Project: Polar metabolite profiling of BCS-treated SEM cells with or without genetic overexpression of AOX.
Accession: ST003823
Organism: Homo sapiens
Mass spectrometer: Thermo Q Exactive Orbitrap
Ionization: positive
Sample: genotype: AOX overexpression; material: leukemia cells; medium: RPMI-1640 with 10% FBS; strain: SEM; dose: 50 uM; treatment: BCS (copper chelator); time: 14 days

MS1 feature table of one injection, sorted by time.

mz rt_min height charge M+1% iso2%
211.096 9.56 4.1e4 - - -
227.113 9.58 2.7e5 - - -
92.046 9.58 1.0e5 - - -
177.159 9.58 9.7e4 - - -
170.117 9.58 8.7e4 - - -
680.471 9.58 6.9e4 - - -
175.071 9.58 6.7e4 - - -
300.200 9.58 5.3e4 - - -
148.011 9.61 3.3e5 - - -
358.070 9.61 2.8e5 - - -
130.010 9.61 1.8e5 - - -
226.037 9.61 1.7e5 - - -
255.008 9.61 1.2e5 - - -
374.043 9.61 8.6e4 - - -
211.169 9.61 6.2e4 - - -
293.174 9.61 4.0e4 - - -
149.057 9.63 6.0e5 - - -
146.165 9.63 5.1e5 - - -
317.081 9.63 4.3e5 - - -
295.112 9.63 3.4e5 - - -
153.070 9.63 2.4e5 - - -
420.316 9.63 2.3e5 - - -
479.129 9.63 2.0e5 - - -
107.065 9.63 2.0e5 - - -
333.058 9.63 1.4e5 - - -
79.043 9.63 1.3e5 - - -
332.076 9.63 1.2e5 - - -
145.097 9.63 1.2e5 - - -
89.107 9.63 1.1e5 - - -
245.112 9.63 9.9e4 - - -
132.102 9.63 9.6e4 - - -
260.075 9.63 9.5e4 - - -
272.171 9.63 9.4e4 - - -
75.031 9.63 9.2e4 - - -
135.060 9.63 7.4e4 - - -
393.289 9.63 7.0e4 - - -
177.090 9.63 6.9e4 - - -
574.060 9.63 6.7e4 - - -
200.037 9.63 6.7e4 - - -
434.332 9.63 6.3e4 - - -
